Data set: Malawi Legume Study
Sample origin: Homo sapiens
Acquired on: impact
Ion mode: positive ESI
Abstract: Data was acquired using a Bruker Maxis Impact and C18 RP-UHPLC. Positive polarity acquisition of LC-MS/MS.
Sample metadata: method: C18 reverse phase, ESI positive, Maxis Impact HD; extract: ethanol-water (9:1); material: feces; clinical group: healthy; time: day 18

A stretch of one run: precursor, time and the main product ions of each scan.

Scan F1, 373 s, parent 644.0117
strong (>30%): 644.015
medium (5-30%): 317.066 556.263 228.090 518.304 493.214 558.057 257.981 383.932 576.457

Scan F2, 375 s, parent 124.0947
strong (>30%): 107.060 84.961 115.960

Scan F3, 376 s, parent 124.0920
strong (>30%): 83.059

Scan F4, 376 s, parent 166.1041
strong (>30%): 124.087
medium (5-30%): 125.076 150.069 126.066 162.010 149.068 83.062 109.041

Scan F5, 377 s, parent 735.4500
strong (>30%): 735.448
medium (5-30%): 631.403 184.075 717.705 135.002 732.550 689.455 163.062 477.294 733.623

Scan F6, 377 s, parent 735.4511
strong (>30%): 735.451 689.438 184.073
medium (5-30%): 732.551 659.963 733.545 518.316 89.042 433.285 732.495

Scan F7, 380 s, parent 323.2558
strong (>30%): 323.254
medium (5-30%): 283.263 265.256 149.134 181.159 312.690 97.103 213.179 247.249 217.143

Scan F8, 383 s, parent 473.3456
strong (>30%): 473.348
medium (5-30%): 117.091 288.156 205.130 265.161 133.080 452.268 233.178 193.904 471.292

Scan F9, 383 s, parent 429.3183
strong (>30%): 429.315
medium (5-30%): 170.989 111.098 158.964 270.189 410.302 226.946 261.060 285.057 301.813

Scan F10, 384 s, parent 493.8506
strong (>30%): 184.072
medium (5-30%): 175.134 104.106 124.999 373.802 478.338 156.970 179.068 151.004 149.064

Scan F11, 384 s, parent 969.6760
strong (>30%): 969.681
medium (5-30%): 453.089 117.090 292.082 292.977 519.221 928.693 957.189 272.867 308.926

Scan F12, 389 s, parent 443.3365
strong (>30%): 443.336
medium (5-30%): 441.380 221.115 176.112 354.089
weak (<5%): 259.247 358.893 206.165 127.109 383.350

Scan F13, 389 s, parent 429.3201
strong (>30%): 429.319
medium (5-30%): 158.963 382.270 227.953 337.681 284.153 125.034 142.096 410.344 276.326

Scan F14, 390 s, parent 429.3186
strong (>30%): 429.321
medium (5-30%): 343.248 364.148 84.956 185.029 329.191 343.956 362.187 232.927 151.076

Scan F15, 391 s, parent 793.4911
strong (>30%): 793.495
medium (5-30%): 789.550 748.498 790.551 137.134 439.315 790.594 685.057 721.032 137.060

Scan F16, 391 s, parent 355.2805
strong (>30%): 355.283
medium (5-30%): 246.958 187.079 204.124 120.007 339.223 90.973 154.111 157.953 184.061

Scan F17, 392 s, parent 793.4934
strong (>30%): 793.491
medium (5-30%): 87.044 791.492 711.998 790.577 741.040 655.653 749.486
weak (<5%): 789.543 226.119

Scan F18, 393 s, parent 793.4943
strong (>30%): 793.492
medium (5-30%): 747.481 87.043 184.073 689.448 648.021 790.576 538.508 303.025 133.997

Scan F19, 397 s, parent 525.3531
strong (>30%): 525.356 184.075
medium (5-30%): 522.362 341.308 523.359 88.036 89.059 509.395 341.187 106.055

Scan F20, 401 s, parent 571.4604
strong (>30%): 313.276 371.231 133.082
medium (5-30%): 89.058 172.128 569.299 221.066 295.153 134.859 393.220

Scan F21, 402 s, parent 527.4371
strong (>30%): 327.207 525.351 509.409 133.085 525.856 124.996 341.303 421.273
medium (5-30%): 198.993 507.344

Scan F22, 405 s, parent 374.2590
strong (>30%): 374.261 263.234 245.224 149.061
medium (5-30%): 337.268 271.251 337.204 243.026 337.227 311.254

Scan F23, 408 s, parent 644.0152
strong (>30%): 644.014
medium (5-30%): 286.987 335.186 443.320 177.136 323.181 591.295 166.108 292.217 334.974

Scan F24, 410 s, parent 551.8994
strong (>30%): 117.092 186.123 323.200 175.136 550.292 549.340 100.075 142.994 533.522 389.219

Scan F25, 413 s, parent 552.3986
strong (>30%): 117.092 123.123 99.038 104.115 428.282 172.125 215.150 250.176 184.073 372.080

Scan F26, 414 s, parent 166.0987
strong (>30%): 166.096 124.085
medium (5-30%): 148.084 125.080 84.960 125.034 81.044
weak (<5%): 150.001 126.006 151.009

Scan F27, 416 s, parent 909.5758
strong (>30%): 909.572
medium (5-30%): 905.593 906.612 127.039 140.068 286.913 905.632 331.219 152.009 863.552

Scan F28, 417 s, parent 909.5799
strong (>30%): 909.583
medium (5-30%): 905.605 864.597 204.085 205.105 863.571 87.044
weak (<5%): 111.111 771.911 863.260

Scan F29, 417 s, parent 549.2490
strong (>30%): 549.252
medium (5-30%): 521.250 421.242 405.216 433.203 463.208 117.092 522.268 402.851 547.146

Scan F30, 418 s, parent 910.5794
strong (>30%): 910.578 863.574
medium (5-30%): 267.038 483.254 289.895 456.069 873.840 723.791 229.173 272.958

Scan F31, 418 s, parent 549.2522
strong (>30%): 549.254
medium (5-30%): 521.257 461.188 405.205 546.988 104.103 157.120 433.205 434.206 391.196

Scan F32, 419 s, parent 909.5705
strong (>30%): 909.570
medium (5-30%): 863.575 905.622 864.564 864.603 752.302 907.632 87.041 905.793 224.884

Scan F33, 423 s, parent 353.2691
strong (>30%): 353.266
medium (5-30%): 125.033 111.115 332.307 331.294 119.082 293.019 184.074 306.220 104.108

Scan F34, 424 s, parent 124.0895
strong (>30%): 124.087
weak (<5%): 83.060 84.045

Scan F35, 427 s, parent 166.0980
strong (>30%): 124.088 166.099
medium (5-30%): 125.070 84.960 122.076 124.066
weak (<5%): 103.978

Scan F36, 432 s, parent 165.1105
strong (>30%): 124.086 165.113
medium (5-30%): 84.944 125.064 79.053 109.101 107.058 148.082 80.941

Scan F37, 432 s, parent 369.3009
strong (>30%): 369.296
medium (5-30%): 354.353 109.067 349.191
weak (<5%): 361.226 310.176 285.028 309.128 253.932 319.181

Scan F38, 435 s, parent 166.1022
strong (>30%): 124.087
medium (5-30%): 148.088 125.080 126.080
weak (<5%): 84.956

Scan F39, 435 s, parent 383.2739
strong (>30%): 383.274
medium (5-30%): 381.133 151.077 221.083 326.028 381.272 252.145 367.283 369.369 323.171

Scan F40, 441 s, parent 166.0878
strong (>30%): 124.088
medium (5-30%): 125.077 107.061 99.926 109.074
weak (<5%): 148.086 83.059 84.054 111.048 81.044

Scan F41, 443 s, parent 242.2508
strong (>30%): 242.251
medium (5-30%): 98.098 95.084 223.110 90.977 121.065 225.069 189.111 213.979 183.130

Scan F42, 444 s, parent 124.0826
strong (>30%): 83.059 108.081

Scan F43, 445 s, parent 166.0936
strong (>30%): 124.087
medium (5-30%): 148.090 125.084 118.974 84.958 146.030 150.068

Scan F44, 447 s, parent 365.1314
strong (>30%): 226.956 213.178 341.156 167.105 322.180 147.103 266.107 209.079 219.102 363.158

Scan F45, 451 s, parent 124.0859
strong (>30%): 124.087
weak (<5%): 83.059 107.062 84.056 107.870

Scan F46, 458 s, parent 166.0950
strong (>30%): 124.086
medium (5-30%): 125.087 148.088 123.086 138.990 125.070
weak (<5%): 125.994 81.044 85.038 107.061

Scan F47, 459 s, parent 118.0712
strong (>30%): 115.958

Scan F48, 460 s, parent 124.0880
strong (>30%): 124.087
weak (<5%): 83.060 108.924

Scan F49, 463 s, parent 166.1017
strong (>30%): 166.099 124.087
medium (5-30%): 125.071 148.088
weak (<5%): 120.076 142.975 99.922 107.067 149.059 125.089

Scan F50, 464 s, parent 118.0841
strong (>30%): 118.085
medium (5-30%): 94.943 100.113

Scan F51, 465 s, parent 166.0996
strong (>30%): 166.098 124.087
medium (5-30%): 125.091 85.042
weak (<5%): 149.094 148.040 107.058 126.086

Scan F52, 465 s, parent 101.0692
strong (>30%): 101.070
medium (5-30%): 100.112 100.073

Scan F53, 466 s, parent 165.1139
strong (>30%): 124.085 165.114
medium (5-30%): 107.063 148.087 125.082 84.057 108.063

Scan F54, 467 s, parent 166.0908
strong (>30%): 124.087
medium (5-30%): 125.090 125.070
weak (<5%): 80.950 148.086 108.050 121.067

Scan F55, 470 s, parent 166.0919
strong (>30%): 124.087
medium (5-30%): 148.086 125.088
weak (<5%): 116.974 126.074 152.981 125.964 84.046

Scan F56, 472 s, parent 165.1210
strong (>30%): 124.087
medium (5-30%): 148.088 138.091 142.971 107.059
weak (<5%): 137.101 82.036 124.019 125.082 123.868

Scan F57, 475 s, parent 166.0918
strong (>30%): 124.087
medium (5-30%): 125.072 151.010 107.059
weak (<5%): 84.045 124.048 124.064

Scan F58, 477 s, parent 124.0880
strong (>30%): 124.087
weak (<5%): 83.061

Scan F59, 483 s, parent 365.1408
strong (>30%): 365.136
medium (5-30%): 158.963 90.976 195.063 231.105 179.067 161.135 162.999 363.242 86.091

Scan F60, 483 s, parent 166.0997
strong (>30%): 166.099 124.087
medium (5-30%): 107.061 125.071 125.091
weak (<5%): 82.026 126.066 84.077 124.064 147.085

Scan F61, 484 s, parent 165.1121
strong (>30%): 124.087
medium (5-30%): 148.090 107.059 83.060 125.084 148.038 149.082 108.063
weak (<5%): 123.094 150.085

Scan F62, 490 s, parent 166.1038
strong (>30%): 124.087
medium (5-30%): 125.073 148.087 125.096 148.034
weak (<5%): 123.081 82.024 118.063 124.054

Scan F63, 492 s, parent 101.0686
strong (>30%): 101.071
medium (5-30%): 83.085 84.088

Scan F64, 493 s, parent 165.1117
strong (>30%): 124.087 165.113
medium (5-30%): 148.090 123.092 107.061 148.071 125.089 125.928 110.056
weak (<5%): 84.047

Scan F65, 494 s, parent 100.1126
strong (>30%): 83.085 100.109 97.009 82.066

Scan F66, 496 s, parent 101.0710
strong (>30%): 101.071
medium (5-30%): 83.089

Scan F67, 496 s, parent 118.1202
strong (>30%): 118.123 94.944
medium (5-30%): 101.117

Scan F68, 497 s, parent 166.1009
strong (>30%): 166.098 124.087
medium (5-30%): 125.069 124.064 125.089 148.086
weak (<5%): 123.089 85.040 122.059 84.045

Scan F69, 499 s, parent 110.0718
strong (>30%): 110.069 97.009
medium (5-30%): 106.015 88.004 97.034 98.003 106.141

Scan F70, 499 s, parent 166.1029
strong (>30%): 124.087
medium (5-30%): 125.071 125.085 123.091
weak (<5%): 124.059 84.044 148.089 107.058

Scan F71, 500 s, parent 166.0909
strong (>30%): 124.087
medium (5-30%): 148.091 125.074 84.042
weak (<5%): 151.013

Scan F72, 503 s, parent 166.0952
strong (>30%): 124.088
medium (5-30%): 125.077
weak (<5%): 85.039 148.080 79.015 151.011 107.971

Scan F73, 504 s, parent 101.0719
strong (>30%): 101.071
medium (5-30%): 83.081

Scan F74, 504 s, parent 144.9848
strong (>30%): 121.967
medium (5-30%): 144.984 131.963 123.965 85.040
weak (<5%): 104.046 103.052 122.969

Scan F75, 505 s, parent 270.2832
strong (>30%): 270.283 230.143
medium (5-30%): 135.006 109.101 113.058 244.126 148.089 86.051 230.266
weak (<5%): 142.946

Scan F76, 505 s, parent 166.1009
strong (>30%): 166.100 124.088
medium (5-30%): 148.089
weak (<5%): 125.073 107.061 84.044 149.063 151.015 83.066 123.093

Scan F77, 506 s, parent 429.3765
strong (>30%): 429.377 427.310 226.961
medium (5-30%): 184.892 427.239 158.968 90.977 226.913 263.167 271.187

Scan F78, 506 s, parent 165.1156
strong (>30%): 124.089 165.117
medium (5-30%): 125.070 138.103 148.091 107.059 83.060
weak (<5%): 125.090 84.044 111.065

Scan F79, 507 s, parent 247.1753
strong (>30%): 124.088
medium (5-30%): 125.087 148.089 124.037 124.066
weak (<5%): 107.970 185.106 162.130 190.077 149.090

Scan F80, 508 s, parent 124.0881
strong (>30%): 124.088
weak (<5%): 83.061 107.062

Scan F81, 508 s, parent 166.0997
strong (>30%): 166.101 124.088
medium (5-30%): 148.087 107.058 125.086 84.046
weak (<5%): 81.043

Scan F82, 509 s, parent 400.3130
strong (>30%): 400.309 332.825 184.904 397.216 101.069
medium (5-30%): 222.090 231.059 168.038 184.886 267.121

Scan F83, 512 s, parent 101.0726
strong (>30%): 101.071
medium (5-30%): 83.085

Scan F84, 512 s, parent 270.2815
strong (>30%): 270.281
medium (5-30%): 230.141 189.111 85.100 140.975 149.069 211.090
weak (<5%): 231.077 134.100 251.205

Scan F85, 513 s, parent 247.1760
strong (>30%): 124.088
medium (5-30%): 165.113 148.091 189.115 206.103
weak (<5%): 190.076 107.060 121.038 159.067 205.107

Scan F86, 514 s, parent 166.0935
strong (>30%): 124.087
medium (5-30%): 125.073 107.061 148.085
weak (<5%): 80.048

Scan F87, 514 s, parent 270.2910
strong (>30%): 230.143 148.086 231.125 141.120 230.123 147.011
medium (5-30%): 137.097 184.176 189.113 238.104

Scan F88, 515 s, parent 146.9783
strong (>30%): 123.964
medium (5-30%): 133.961 104.046 130.031 87.014 123.851
weak (<5%): 119.968 105.953

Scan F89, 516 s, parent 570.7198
strong (>30%): 570.723
medium (5-30%): 117.090 244.174 247.840 186.118 302.212 558.906 432.866 190.905 568.627

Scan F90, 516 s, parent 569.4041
strong (>30%): 175.131 247.840 117.101 286.861 209.850 273.698 335.225 523.810 185.895 498.897

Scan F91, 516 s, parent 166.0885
strong (>30%): 124.087
medium (5-30%): 107.061 125.073 148.085 83.061 124.060
weak (<5%): 125.095 81.040 85.034 123.079

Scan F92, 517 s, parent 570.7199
strong (>30%): 570.720
medium (5-30%): 186.124 175.131 273.171 371.243 267.179 302.210 247.838 117.091 255.157

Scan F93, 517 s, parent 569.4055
strong (>30%): 175.137 117.088 215.151 158.963 186.126 184.893 115.074 255.149 344.808 552.263

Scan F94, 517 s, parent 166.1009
strong (>30%): 166.098 124.088
medium (5-30%): 125.080 148.086
weak (<5%): 122.079 149.076

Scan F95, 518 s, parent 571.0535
strong (>30%): 571.053
medium (5-30%): 186.122 117.091 233.172 157.101 569.434 175.134 267.174
weak (<5%): 568.572 302.208

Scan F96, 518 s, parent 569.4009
strong (>30%): 117.090 215.147 186.124 226.953 81.031 184.889 229.143 233.023 171.105 213.110

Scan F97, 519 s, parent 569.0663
strong (>30%): 117.093 186.124 331.222 567.203 175.125 310.310 294.942 305.955 139.071
medium (5-30%): 347.266

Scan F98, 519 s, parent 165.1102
strong (>30%): 124.087
medium (5-30%): 148.089 107.062 125.085 84.042 84.071

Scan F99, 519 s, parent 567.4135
strong (>30%): 565.569 117.090 215.148 186.120 184.891 282.282 247.832 238.971 565.378 273.190

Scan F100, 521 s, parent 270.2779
strong (>30%): 230.142 231.129 133.065 111.114 150.100 148.086 85.076 140.051 149.090
medium (5-30%): 213.127
